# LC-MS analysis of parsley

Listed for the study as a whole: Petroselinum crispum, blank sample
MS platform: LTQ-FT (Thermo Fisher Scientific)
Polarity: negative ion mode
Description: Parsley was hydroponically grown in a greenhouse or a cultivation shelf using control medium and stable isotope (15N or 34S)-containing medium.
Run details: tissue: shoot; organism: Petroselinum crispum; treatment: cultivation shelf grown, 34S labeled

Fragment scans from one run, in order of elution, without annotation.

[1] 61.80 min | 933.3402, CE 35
[799.0112,5],[847.2620,6],[889.4346,100]

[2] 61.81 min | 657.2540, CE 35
[229.0039,7],[257.2598,5],[259.2243,74],[285.1792,8],[295.2489,11],[301.3095,13],[327.2481,18],[339.0626,7],[359.2194,7],[371.1774,5],[397.0757,7],[534.2303,9],[535.2993,9],[557.3038,8],[563.3046,21],[570.9409,6],[581.4149,53],[610.5867,5],[611.2813,58],[613.1517,16],[625.2972,100],[639.3185,29]

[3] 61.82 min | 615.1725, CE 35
[235.1746,14],[307.1609,29],[313.2052,9],[325.2493,9],[349.1118,9],[427.2238,35],[451.2247,34],[469.2523,80],[471.2036,100],[509.3307,12],[513.1092,25],[525.4161,10],[527.3421,12],[553.3538,36],[557.5490,10],[569.2730,16],[570.4645,24],[571.3143,50],[579.2216,29],[587.4302,9],[596.4918,19],[597.3035,55]

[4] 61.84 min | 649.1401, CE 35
[525.6422,4],[605.2757,100],[630.5358,7],[631.4610,8]

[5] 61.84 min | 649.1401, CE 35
[474.2028,7],[486.2547,5],[490.1802,6],[527.3746,14],[530.4505,5],[548.1708,12],[562.3952,4],[574.4734,3],[577.4568,5],[586.7480,3],[588.6136,4],[594.4483,5],[603.9352,5],[605.6038,23],[606.2435,100],[614.2374,7],[618.5546,6],[628.4056,8],[631.3246,22],[632.4199,23]

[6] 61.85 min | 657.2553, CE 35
[229.0091,7],[259.1908,100],[295.0761,5],[301.2760,10],[327.1787,16],[371.1945,9],[397.2667,6],[453.1082,4],[455.4812,7],[513.4011,8],[557.5746,5],[563.2853,13],[567.3788,5],[581.4017,39],[595.3296,4],[607.1856,7],[611.2566,32],[613.1788,34],[615.4713,9],[625.3285,57],[634.5334,5],[639.1821,11]

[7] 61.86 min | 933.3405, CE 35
[533.6979,8],[657.4241,4],[800.3931,9],[819.9523,3],[836.0947,10],[838.1788,6],[848.3542,12],[850.5623,3],[890.4709,100],[896.3196,7],[916.1131,4]

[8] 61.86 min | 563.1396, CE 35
[269.0582,100],[311.1567,3],[339.1880,35],[431.2557,21],[443.2029,4]

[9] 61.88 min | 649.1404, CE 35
[561.1747,3],[605.2817,100],[626.5667,4],[630.3619,5],[631.5040,7]

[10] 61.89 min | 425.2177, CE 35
[178.0805,4],[206.1680,43],[220.1310,51],[221.1772,100],[365.2546,6],[368.2713,50],[383.2045,7]

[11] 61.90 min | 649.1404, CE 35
[345.9564,4],[389.2765,5],[428.8973,4],[473.5153,6],[517.6276,6],[527.1199,6],[538.7280,8],[562.3370,12],[563.4445,5],[575.6953,5],[588.5877,8],[590.3097,5],[600.1053,20],[603.6224,7],[605.6268,58],[606.2910,100],[611.4214,5],[613.6359,5],[617.1136,4],[627.7884,4],[631.4936,53],[632.4130,9]

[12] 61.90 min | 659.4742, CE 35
[200.0772,5],[259.9573,4],[285.3301,6],[315.0648,3],[355.1281,8],[418.2906,4],[448.2704,5],[536.3786,30],[572.3456,4],[573.2776,5],[575.3162,7],[582.6422,3],[583.3965,20],[597.1650,9],[609.2890,10],[610.6176,3],[613.1948,9],[615.4109,100],[627.3521,37],[641.1544,20]

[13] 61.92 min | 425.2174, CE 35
[178.1107,4],[206.1208,44],[220.1447,44],[221.2328,100],[263.2787,4],[365.3117,7],[368.3020,51],[383.2288,4]

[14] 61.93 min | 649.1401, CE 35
[225.0398,3],[271.0751,3],[573.5118,4],[603.7280,6],[606.1342,100],[613.9433,5],[618.3982,3],[631.2738,8]

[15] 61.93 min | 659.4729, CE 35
[260.2078,3],[261.2299,4],[405.3729,3],[527.2858,3],[536.3037,21],[569.1296,5],[571.4922,4],[573.0090,6],[583.2454,9],[585.4772,5],[587.4369,3],[592.5934,4],[597.3151,4],[609.3520,5],[613.3108,5],[615.3933,100],[623.2524,10],[627.4240,32],[637.9319,7],[641.3088,19],[642.6188,5]

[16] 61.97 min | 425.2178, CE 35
[178.2142,4],[206.0872,40],[220.1492,46],[221.1454,100],[263.2348,3],[365.3650,5],[368.2450,61],[383.3040,8]

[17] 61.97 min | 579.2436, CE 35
[196.0375,4],[291.2409,4],[494.1351,3],[520.2278,6],[534.2817,100],[536.1465,23],[537.4499,8],[553.3469,4],[561.3848,6],[562.1489,8],[563.2186,7],[571.9056,5]

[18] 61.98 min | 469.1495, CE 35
[142.9879,13],[144.9807,50],[163.0144,34],[186.9538,50],[297.3106,3],[325.0117,5],[330.8903,3],[349.1314,100],[407.4031,6],[409.2350,17],[423.3665,30],[425.5042,7],[427.3621,9],[451.3244,6]

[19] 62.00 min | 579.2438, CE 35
[298.9994,3],[309.2053,4],[375.2548,4],[381.2711,3],[395.0901,10],[440.1874,3],[472.8589,4],[484.4694,4],[520.7060,5],[522.2792,8],[533.6171,27],[534.3493,100],[536.1801,20],[543.8649,11],[546.8944,3],[548.1223,7],[562.4542,5],[565.4971,14],[566.1874,5]

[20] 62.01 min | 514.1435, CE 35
[163.0448,51],[163.8737,17],[187.1087,7],[201.1406,6],[245.9908,8],[311.2298,4],[329.3138,5],[349.1678,100],[350.1960,64],[413.3005,6],[440.8182,4],[467.1735,9],[470.3253,88],[471.5217,8],[478.1008,12],[482.2360,8],[495.7064,9],[496.4539,9]

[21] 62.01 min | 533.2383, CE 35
[179.0787,34],[190.9682,30],[221.1292,23],[233.1416,25],[251.2200,62],[261.1262,18],[293.0012,11],[308.0664,20],[311.2573,34],[329.1526,30],[385.2097,16],[401.4328,100],[403.0701,17],[445.4850,61],[487.1190,31],[489.3615,68],[491.0306,25],[496.3540,28],[497.3508,46],[504.5430,40],[515.1562,41],[517.9254,22]

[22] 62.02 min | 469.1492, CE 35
[142.9407,6],[144.9741,34],[163.1061,19],[187.1266,24],[289.1276,3],[325.1933,5],[349.1512,100],[409.3877,14],[423.3463,18],[425.2330,6],[427.2392,11],[431.4727,4],[451.3936,8]

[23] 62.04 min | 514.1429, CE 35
[163.0678,43],[163.9456,20],[188.2179,12],[264.2379,4],[306.9427,5],[318.2651,6],[326.0990,3],[349.0646,62],[350.2166,93],[367.3640,10],[385.1586,5],[401.2443,8],[418.4417,9],[420.1263,6],[468.9809,24],[470.2723,100],[478.3160,17],[495.5982,9]

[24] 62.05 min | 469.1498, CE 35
[143.0827,10],[144.9498,39],[163.0429,26],[187.0424,27],[325.0912,3],[349.1555,100],[367.1636,3],[409.2856,17],[423.2617,17],[425.2592,3],[427.3352,8],[450.4056,3],[451.2252,6]

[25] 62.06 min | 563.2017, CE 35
[269.0802,100],[339.1919,69],[431.2742,22],[443.2267,5]

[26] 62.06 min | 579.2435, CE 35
[207.1144,3],[234.9883,4],[254.0226,13],[269.0704,8],[299.7443,11],[338.2651,4],[366.8128,5],[426.8486,13],[495.8449,13],[502.7271,3],[504.3450,5],[507.5643,4],[519.3046,7],[520.4686,12],[533.9156,100],[534.6063,33],[536.2377,20],[537.1307,9],[544.2474,4],[561.3630,10],[562.6075,28]

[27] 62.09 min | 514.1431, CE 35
[163.0572,34],[164.1163,20],[261.2718,4],[272.3319,4],[325.3994,5],[343.3472,5],[349.1761,69],[350.1827,100],[368.2508,3],[427.0598,5],[454.2224,4],[469.4932,16],[470.3201,62],[471.2589,3],[478.3307,7],[493.8191,3],[495.9477,18],[496.9300,7]

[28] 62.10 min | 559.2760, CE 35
[163.0429,4],[311.2166,5],[413.2625,3],[455.3535,3],[497.3942,5],[513.2092,29],[515.2484,100],[540.7706,4],[541.4423,3],[542.3876,4]

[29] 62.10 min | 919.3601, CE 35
[269.0808,7],[278.2281,11],[418.3037,9],[487.5045,6],[553.1324,7],[563.1010,66],[563.7751,48],[617.1396,16],[631.1876,11],[659.5862,10],[677.3190,8],[793.6968,23],[801.1533,18],[829.3298,10],[834.8693,10],[843.4376,7],[847.5309,9],[856.6973,6],[857.5174,10],[873.6682,21],[875.4144,100],[896.6607,8]

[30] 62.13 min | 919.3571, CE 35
[527.1424,19],[563.1199,44],[563.7891,11],[587.9507,18],[603.2834,6],[611.4250,5],[631.7392,7],[635.2416,6],[646.3460,6],[709.2677,7],[713.2918,5],[767.7909,7],[796.6915,5],[801.5842,4],[837.6890,29],[847.2337,11],[848.1290,9],[873.1700,32],[875.3179,100],[875.9307,6],[883.1431,9],[901.1653,22]

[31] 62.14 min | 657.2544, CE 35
[534.3203,5],[535.3486,3],[537.3447,5],[553.3845,8],[581.3741,40],[597.3923,4],[607.3863,10],[611.1312,4],[613.4044,5],[625.3566,100],[639.3058,7]

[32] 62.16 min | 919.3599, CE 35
[431.0521,6],[460.3222,5],[527.3755,9],[563.3356,35],[635.0166,9],[662.9722,6],[691.2094,10],[697.3882,10],[707.3356,8],[727.6209,18],[730.7703,12],[743.5531,29],[796.0236,4],[830.9886,4],[837.0446,10],[847.1756,4],[856.9728,4],[874.4749,4],[875.4039,100],[889.2518,7],[892.2287,9],[899.9871,10]

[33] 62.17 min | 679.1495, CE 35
[635.3340,100],[647.2993,5]

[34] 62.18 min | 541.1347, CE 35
[179.1660,4],[326.0951,4],[349.1853,10],[479.4412,5],[495.3753,31],[497.2079,100],[506.1932,5],[509.5055,3],[511.2422,6],[522.7526,5],[524.6866,13]

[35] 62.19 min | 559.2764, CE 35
[251.0698,5],[463.1189,5],[471.3737,3],[473.2225,4],[496.1741,3],[513.2548,29],[514.6216,7],[515.2422,100],[541.3790,16]

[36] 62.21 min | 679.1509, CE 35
[635.3250,100]

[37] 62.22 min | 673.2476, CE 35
[518.3152,4],[550.2319,100],[597.2891,8],[629.5551,4],[641.3585,44],[655.3059,22]

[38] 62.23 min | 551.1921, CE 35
[178.0313,7],[193.1221,100],[206.8986,6],[247.0427,5],[349.2435,5],[371.3682,18],[463.2458,6],[475.4446,3],[480.3422,3],[491.3255,3]

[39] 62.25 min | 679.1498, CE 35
[635.2296,100],[647.3074,9]

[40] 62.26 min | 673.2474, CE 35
[518.4116,8],[522.3691,4],[550.2197,100],[623.3595,4],[629.1009,7],[640.7645,7],[641.4433,35],[655.2104,21]

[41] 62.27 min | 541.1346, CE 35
[326.2791,5],[455.0503,5],[495.3387,14],[497.1962,100],[509.1434,4],[513.2319,3]

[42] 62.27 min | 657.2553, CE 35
[479.3492,5],[535.9609,16],[565.4729,3],[582.4114,14],[583.3580,17],[597.3179,4],[608.0916,3],[609.3176,4],[615.3257,100],[626.2350,38],[627.3350,68],[640.9205,12]

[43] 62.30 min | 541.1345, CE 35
[455.3187,6],[494.8227,9],[495.4766,13],[497.2220,100],[511.3559,3],[522.5314,7],[523.3024,7]

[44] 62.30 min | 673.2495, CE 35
[518.0964,7],[522.0861,4],[550.2092,100],[597.4564,5],[629.0471,10],[641.4211,31],[650.5518,13],[655.4279,25]

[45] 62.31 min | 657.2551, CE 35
[534.4108,3],[535.3345,4],[537.5828,3],[538.3574,6],[554.5097,4],[564.1673,3],[581.3201,12],[582.4316,25],[586.4465,4],[598.3669,4],[607.6844,4],[608.3393,8],[614.3940,5],[625.3151,33],[626.3700,100],[640.1039,7]

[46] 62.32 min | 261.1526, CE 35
[243.1342,100],[245.2320,3]

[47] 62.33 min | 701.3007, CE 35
[557.4179,100],[599.4282,47],[639.4252,17],[655.3147,4],[657.3871,9],[683.3383,4]

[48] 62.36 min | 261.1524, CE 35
[243.1390,100]

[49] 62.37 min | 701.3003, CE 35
[557.4174,100],[599.3461,44],[639.4029,11],[683.4363,7]

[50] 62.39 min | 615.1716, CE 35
[235.2052,25],[307.1835,10],[325.1161,13],[329.6618,6],[417.9420,8],[424.8362,5],[427.2407,49],[451.3171,10],[469.2043,67],[471.2258,100],[509.5445,7],[513.1407,38],[529.2824,9],[542.3619,11],[552.8732,13],[553.4839,32],[555.0847,7],[561.5813,13],[570.2142,29],[571.2275,41],[596.1793,18],[597.2989,40]

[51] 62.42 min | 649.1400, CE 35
[605.2689,100],[630.2353,6]

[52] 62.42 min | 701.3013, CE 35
[557.3195,100],[599.4278,38],[639.3643,8],[683.3607,4]

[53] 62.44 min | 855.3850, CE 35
[404.1482,18],[527.4249,16],[545.1797,15],[563.0292,100],[587.4858,21],[609.7518,15],[632.9918,17],[666.3842,18],[671.2733,13],[701.2092,25],[755.4924,23],[765.2044,29],[785.5573,22],[795.7282,37],[802.8278,39],[808.7951,21],[809.4159,23],[811.1541,48],[818.2792,24],[822.7946,15],[833.4349,56],[837.5104,17]

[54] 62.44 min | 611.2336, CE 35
[399.1566,11],[417.2084,100],[593.4215,11]

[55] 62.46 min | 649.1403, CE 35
[603.1398,4],[605.3388,100],[630.5437,5],[631.5059,3]

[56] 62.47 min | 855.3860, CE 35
[318.1976,19],[438.4321,17],[524.6313,16],[559.5065,29],[561.2955,19],[563.3585,54],[624.7596,20],[679.4835,54],[699.3651,25],[719.6843,9],[767.4410,26],[773.6625,22],[779.6893,19],[789.1973,20],[792.7015,11],[795.5900,34],[808.5790,79],[811.1553,82],[818.8683,9],[832.9830,24],[837.4947,100],[838.2408,26]

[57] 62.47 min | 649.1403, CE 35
[283.3254,4],[355.3271,4],[456.1882,5],[459.2786,4],[463.3536,6],[482.1722,5],[525.1409,3],[529.9235,3],[587.5735,6],[603.9507,4],[604.6344,6],[605.5297,62],[606.3228,100],[607.2194,3],[612.9388,3],[616.4681,3],[618.2266,15],[628.3273,7],[631.1569,10],[633.8272,7]

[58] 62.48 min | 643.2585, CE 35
[520.0917,5],[567.4011,6],[581.3663,3],[596.9431,3],[599.3539,100],[611.2874,49]

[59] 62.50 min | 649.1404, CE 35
[517.2125,5],[586.5707,4],[605.2704,100],[613.2199,4],[630.2236,3],[631.1666,10]

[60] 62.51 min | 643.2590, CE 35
[567.2847,6],[599.3753,100],[611.3762,20],[625.5530,3]

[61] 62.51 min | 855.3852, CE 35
[417.2463,29],[545.2003,72],[550.3129,100],[562.4208,19],[583.3321,61],[585.0330,19],[638.1265,50],[661.4702,31],[675.1796,27],[678.6467,19],[698.6078,31],[722.5881,24],[727.0909,24],[752.2413,67],[763.2276,38],[779.5072,31],[791.6033,30],[797.3212,29],[810.3841,31],[818.6319,23],[836.7990,81],[837.7227,47]

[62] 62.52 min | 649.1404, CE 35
[299.3309,6],[307.2814,9],[399.2538,7],[406.7102,5],[451.1664,21],[499.3523,8],[553.5081,12],[554.3079,6],[558.3408,14],[562.8228,15],[572.5856,5],[594.2114,10],[601.0397,8],[603.4916,10],[605.0173,40],[606.3050,100],[607.1326,7],[613.3745,8],[628.3076,39],[630.3024,6],[632.0712,46],[634.5875,15]

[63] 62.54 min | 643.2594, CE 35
[567.2466,4],[599.4067,100],[610.2596,4],[611.3493,15]
